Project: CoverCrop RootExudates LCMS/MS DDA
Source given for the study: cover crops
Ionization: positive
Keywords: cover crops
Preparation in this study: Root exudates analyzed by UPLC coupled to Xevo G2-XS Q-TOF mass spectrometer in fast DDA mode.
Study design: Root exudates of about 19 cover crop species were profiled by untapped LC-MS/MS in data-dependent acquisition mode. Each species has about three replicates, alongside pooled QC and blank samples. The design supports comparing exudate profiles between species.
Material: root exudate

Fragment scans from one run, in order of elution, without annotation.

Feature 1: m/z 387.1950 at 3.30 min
#mz	Int.
76.053	15
81.036	18
83.086	7
91.055	4
96.053	7
109.070	4
111.080	7
114.068	4
114.091	11
114.098	4
118.050	37
119.088	5
123.079	4
131.088	4
147.123	4
149.096	7
151.081	4
157.105	11
159.086	9
159.095	4
160.072	78
175.114	12
176.102	5
177.099	100
178.103	5
193.123	48
194.122	4
206.092	4
211.133	46
226.146	4
276.199	5
286.172	7
286.188	4
370.173	5
370.201	4
387.192	4

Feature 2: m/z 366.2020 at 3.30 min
#mz	Int.
97.070	23
112.114	100
113.060	38
116.092	25
120.085	33
121.067	22
121.102	26
123.080	25
124.038	20
134.082	21
135.083	43
136.070	20
147.083	27
153.069	30
163.091	21
206.116	20
207.115	42
209.132	20
210.162	25
239.116	20
239.130	53
239.139	97
253.157	49
264.120	27
266.083	22
267.172	23
284.126	26
285.154	31
286.215	22
295.176	27
305.132	38
306.133	24
306.160	24
307.208	23
309.145	23
331.212	35

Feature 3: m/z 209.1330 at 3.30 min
#mz	Int.
55.056	5
71.048	9
81.043	18
81.071	7
81.080	14
83.057	10
83.089	6
84.011	7
91.057	12
93.073	9
98.055	7
98.060	9
103.055	5
106.064	11
107.086	11
108.079	5
109.077	30
110.060	24
110.096	5
119.088	11
121.088	8
121.096	5
121.102	5
122.095	7
127.053	5
127.086	100
128.088	16
128.105	6
135.083	5
136.090	6
148.075	5
150.097	9
155.060	9
161.085	5
164.103	5
181.070	13

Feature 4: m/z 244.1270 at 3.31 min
#mz	Int.
82.068	6
83.087	14
94.067	7
97.089	8
100.077	14
105.054	6
110.094	6
112.080	11
112.113	18
112.121	8
115.057	6
118.060	13
118.066	53
118.148	7
121.031	8
122.104	7
127.061	6
128.081	6
131.056	7
131.070	7
134.108	6
144.083	6
145.083	12
157.072	11
157.097	7
159.107	6
162.091	100
163.055	9
163.085	10
163.095	13
172.114	11
174.106	13
186.128	10
227.126	7
228.152	7
244.128	10

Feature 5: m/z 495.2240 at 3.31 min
#mz	Int.
84.049	35
86.097	41
112.116	45
114.070	39
132.064	30
143.089	35
160.082	42
175.084	42
215.110	34
223.037	30
224.072	39
228.122	46
249.141	41
250.152	55
251.140	44
275.103	56
296.158	38
323.108	30
334.201	40
351.246	45
370.340	33
375.197	100
380.108	34
405.251	35
413.130	60
415.180	56
418.213	33
423.294	45
424.282	51
436.260	43
461.199	33
466.289	68
467.282	64
477.280	39
478.199	39
478.236	68

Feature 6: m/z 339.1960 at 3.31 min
#mz	Int.
84.044	5
96.084	8
97.066	6
112.113	100
114.100	8
124.109	5
126.064	6
135.078	8
138.093	6
149.024	13
149.102	7
150.099	7
165.062	11
180.062	6
181.097	5
182.081	5
183.104	5
194.084	9
203.100	5
208.144	6
209.158	6
210.121	7
210.149	5
220.102	8
224.093	7
226.198	7
238.112	6
241.090	7
246.040	5
258.161	7
262.140	7
281.159	8
295.201	5
303.211	6
321.190	6
322.201	9

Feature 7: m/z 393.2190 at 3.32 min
#mz	Int.
112.113	40
116.071	27
120.081	90
133.103	25
149.109	30
162.096	33
164.110	31
178.090	41
188.111	29
195.157	33
200.132	28
205.134	27
206.096	24
211.094	35
212.190	27
213.148	24
214.096	27
232.146	25
236.061	66
236.130	25
244.177	33
248.124	35
262.173	46
263.150	26
266.192	100
292.199	29
322.208	27
323.164	52
333.186	83
333.219	49
334.176	39
350.210	31
364.231	29
376.171	37
376.196	51
376.211	45

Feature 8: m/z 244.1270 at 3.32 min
#mz	Int.
82.031	32
83.083	32
83.092	18
84.084	16
93.074	20
98.077	19
100.076	22
105.079	16
109.081	18
112.117	32
114.092	26
118.067	100
118.075	21
119.068	37
130.036	14
130.063	17
136.042	16
144.083	22
145.040	17
145.066	19
145.073	19
145.088	16
158.069	16
159.112	26
162.092	84
163.052	71
163.085	30
171.101	16
174.123	30
178.224	17
186.119	16
198.093	37
201.078	23
201.099	19
217.092	14
226.124	15

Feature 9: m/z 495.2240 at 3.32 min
#mz	Int.
112.115	94
113.120	37
116.082	37
123.078	35
163.113	36
177.100	38
200.125	36
210.158	42
215.118	75
222.079	43
228.101	35
235.108	41
235.149	58
244.109	35
244.145	44
281.138	48
285.146	34
306.093	49
309.117	39
316.218	39
318.171	38
322.149	34
340.090	40
351.201	100
352.059	38
375.206	80
376.191	35
396.217	61
397.236	48
404.127	46
415.218	51
438.213	52
477.239	47
477.278	44
478.236	62
478.262	35

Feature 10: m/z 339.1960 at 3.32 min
#mz	Int.
83.085	5
96.089	5
100.114	3
112.113	100
114.090	5
125.067	4
126.056	4
140.059	3
149.026	4
151.089	4
155.079	3
156.107	3
182.152	5
197.175	3
207.163	5
220.132	4
224.097	3
228.127	3
240.089	3
277.140	3
321.186	8
322.142	6
322.165	3
322.196	4
339.195	11

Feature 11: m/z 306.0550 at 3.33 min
#mz	Int.
77.040	35
83.089	10
84.960	9
98.977	44
102.015	23
105.034	94
105.041	29
106.037	14
112.992	26
117.000	9
122.100	10
124.994	19
132.077	11
148.081	14
155.003	17
158.997	25
160.075	19
160.990	55
160.998	31
161.014	18
162.007	17
165.131	9
178.089	44
206.075	12
206.087	19
206.116	11
207.075	12
207.123	10
221.033	100
223.113	12
224.093	87
224.130	14
225.093	20
235.032	18
242.151	21
246.147	13

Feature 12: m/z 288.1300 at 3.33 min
#mz	Int.
91.057	11
105.035	4
107.050	5
107.075	6
109.071	4
112.115	12
114.058	4
123.079	10
132.048	4
148.071	6
148.091	4
154.078	5
155.092	6
160.109	5
169.097	4
169.107	5
174.128	6
176.090	4
176.105	5
179.089	11
182.070	5
184.108	4
186.129	6
190.067	5
191.121	4
197.095	17
206.087	5
211.132	4
225.093	100
226.092	16
226.122	9
228.140	4
230.113	4
244.133	4
252.167	4
270.148	6
